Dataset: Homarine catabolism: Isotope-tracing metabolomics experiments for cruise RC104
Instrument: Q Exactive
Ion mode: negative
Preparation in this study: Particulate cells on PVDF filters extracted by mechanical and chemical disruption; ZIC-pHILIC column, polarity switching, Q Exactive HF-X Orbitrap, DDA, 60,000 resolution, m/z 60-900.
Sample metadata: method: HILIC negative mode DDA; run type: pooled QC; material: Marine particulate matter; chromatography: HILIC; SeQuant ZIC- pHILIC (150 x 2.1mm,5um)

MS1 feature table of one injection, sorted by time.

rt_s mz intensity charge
358 120.0555 1.1e5 -
358 145.0509 9.1e4 -
358 105.0446 8.5e4 -
358 123.0552 7.9e4 -
358 92.0241 7.2e4 -
358 130.0399 7.1e4 -
358 171.0668 6.6e4 -
358 131.0351 5.8e4 -
358 118.0398 5.7e4 -
358 163.0617 5.3e4 -
358 148.0506 5.3e4 -
358 150.0663 5.0e4 -
358 147.0666 4.9e4 -
358 101.9796 4.5e4 -
358 186.0777 4.5e4 -
358 124.0505 4.3e4 -
358 159.0667 3.5e4 -
358 96.0554 3.3e4 -
358 171.1382 3.2e4 -
358 146.0713 3.1e4 -
358 189.0774 2.9e4 -
358 149.0458 2.8e4 -
358 144.0557 2.5e4 -
358 177.0774 2.5e4 -
358 90.0085 2.5e4 -
358 108.0191 2.5e4 -
358 108.0555 2.4e4 -
358 119.0603 2.2e4 -
358 186.9578 2.0e4 -
358 135.0665 1.9e4 -
358 198.0779 1.9e4 -
358 116.0242 1.7e4 -
358 133.0396 1.4e4 -
358 294.1791 1.2e4 -
359 152.0377 2.3e4 -
360 212.0177 3.8e4 -
360 61.0035 1.5e4 -
362 71.0125 7.7e4 -
362 133.0509 7.6e4 -
362 121.0508 6.2e4 -
362 131.0352 5.8e4 -
362 135.0553 1.7e4 -
363 212.1325 3.6e4 -
363 92.0493 3.3e4 -
363 61.9786 1.2e4 -
365 143.0628 1.6e4 -
365 143.0703 1.5e4 -
365 474.2859 1.2e4 -
366 91.0388 8.0e4 -
366 61.0167 7.9e4 -
366 112.9844 3.0e4 -
367 261.0103 1.4e4 -
369 136.0393 1.0e5 -
370 121.0508 7.3e4 -
370 172.0066 5.5e4 -
370 236.1245 2.0e4 -
370 112.0504 1.3e4 -
370 156.9955 1.2e4 -
371 144.0599 8.8e4 -
371 158.0073 4.5e4 -
371 133.0508 3.0e4 -
373 243.0620 7.4e4 -
373 211.2805 4.3e4 -
373 143.0565 2.8e4 -
374 61.0169 5.7e4 -
374 61.0016 1.6e4 -
374 265.1574 1.5e4 -
375 191.0933 1.9e4 -
377 210.9494 2.0e4 -
377 61.0137 1.3e4 -
378 238.1275 2.1e4 -
378 212.0265 1.7e4 -
378 109.0759 1.3e4 -
380 212.1311 4.1e4 -
380 135.0347 1.3e4 -
381 141.0004 7.6e4 -
382 145.0509 1.1e5 -
382 107.0432 6.9e4 -
382 131.0351 5.1e4 -
382 104.9268 4.7e4 -
382 138.0662 3.9e4 -
382 212.0168 3.8e4 -
382 94.0286 1.8e4 -
382 251.0784 1.3e4 -
382 125.8986 1.2e4 -
387 61.0166 5.6e4 -
387 91.0388 3.4e4 -
387 212.2371 1.8e4 -
387 281.2485 1.3e4 -
387 112.0221 1.2e4 -
388 118.0035 3.0e4 -
388 103.0137 2.3e4 -
388 113.0344 1.5e4 -
389 61.0256 1.6e4 -
392 212.8729 4.7e4 -
392 211.2802 4.7e4 -
393 355.1874 2.0e4 -
395 61.0177 3.4e4 -
395 182.9306 1.4e4 -
396 92.0241 1.0e5 -
396 105.0446 8.3e4 -
396 120.0555 8.2e4 -
396 134.0349 8.1e4 -
396 136.0506 7.8e4 -
396 150.0663 6.3e4 -
396 171.0668 5.6e4 -
396 148.0507 5.5e4 -
396 118.0399 5.2e4 -
396 157.0511 5.2e4 -
396 110.0348 5.1e4 -
396 147.0666 4.7e4 -
396 122.0349 4.7e4 -
396 124.0505 4.5e4 -
396 95.0238 4.2e4 -
396 159.0667 4.0e4 -
396 162.0664 3.6e4 -
396 186.0778 3.2e4 -
396 146.0714 3.0e4 -
396 134.0713 2.8e4 -
396 172.0621 2.7e4 -
396 116.0243 2.5e4 -
396 135.0553 1.7e4 -
396 149.0460 1.6e4 -
396 212.3614 1.2e4 -
397 164.0344 1.5e4 -
397 61.0080 1.3e4 -
399 130.0400 8.3e4 -
399 133.0509 6.3e4 -
399 121.0508 6.0e4 -
399 131.0352 5.6e4 -
399 96.0555 5.1e4 -
399 163.0617 4.9e4 -
399 144.0558 3.9e4 -
399 175.0618 3.6e4 -
399 198.0781 2.7e4 -
399 177.0775 2.7e4 -
399 121.0396 2.6e4 -
399 189.0775 2.2e4 -
399 202.0729 2.0e4 -
399 190.0728 2.0e4 -
399 187.0618 1.7e4 -
399 161.0824 1.6e4 -
399 135.0666 1.6e4 -
399 119.0603 1.6e4 -
399 161.0458 1.6e4 -
399 160.0508 1.5e4 -
399 156.0557 1.5e4 -
399 123.0188 1.4e4 -
399 124.0004 1.4e4 -
400 61.0004 8.4e4 -
400 61.0200 1.3e4 -
401 61.0166 4.2e4 -
401 272.0186 1.9e4 -
401 173.0454 1.2e4 -
403 248.9731 1.6e4 -
404 211.2806 4.0e4 -
404 121.0284 3.2e4 -
404 294.9034 1.5e4 -
405 101.0595 5.6e4 -
405 96.9754 2.5e4 -
407 114.9005 1.6e4 -
408 212.1317 3.5e4 -
408 212.3613 1.3e4 -
408 236.1246 1.2e4 -
409 139.9166 1.3e4 -
411 91.0289 1.2e5 -
411 179.9576 3.2e4 -
411 93.0082 2.7e4 -
411 94.0286 1.7e4 -
411 119.0239 1.5e4 -
412 204.9127 3.3e4 -
412 79.9561 1.9e4 -
412 61.0023 1.7e4 -
412 240.9373 1.3e4 -
412 200.9443 1.3e4 -
413 94.9918 2.7e4 -
413 211.0666 1.7e4 -
413 172.1211 1.6e4 -
413 61.0259 1.3e4 -
415 85.0282 6.6e4 -
415 157.0123 4.1e4 -
415 134.9722 1.8e4 -
415 98.9326 1.6e4 -
415 125.8987 1.3e4 -
416 122.9664 7.7e4 -
416 158.0073 5.3e4 -
416 123.9009 3.3e4 -
417 82.0479 1.4e4 -
419 141.0003 7.5e4 -
419 197.0051 2.1e4 -
419 95.9837 1.2e4 -
420 61.0004 1.0e5 -
420 61.0168 6.2e4 -
420 212.0180 3.6e4 -
420 212.2371 2.0e4 -
421 211.9114 1.7e4 -
421 129.0182 1.3e4 -
422 125.8989 1.4e4 -
424 105.9347 3.3e4 -
424 147.0667 2.0e4 -
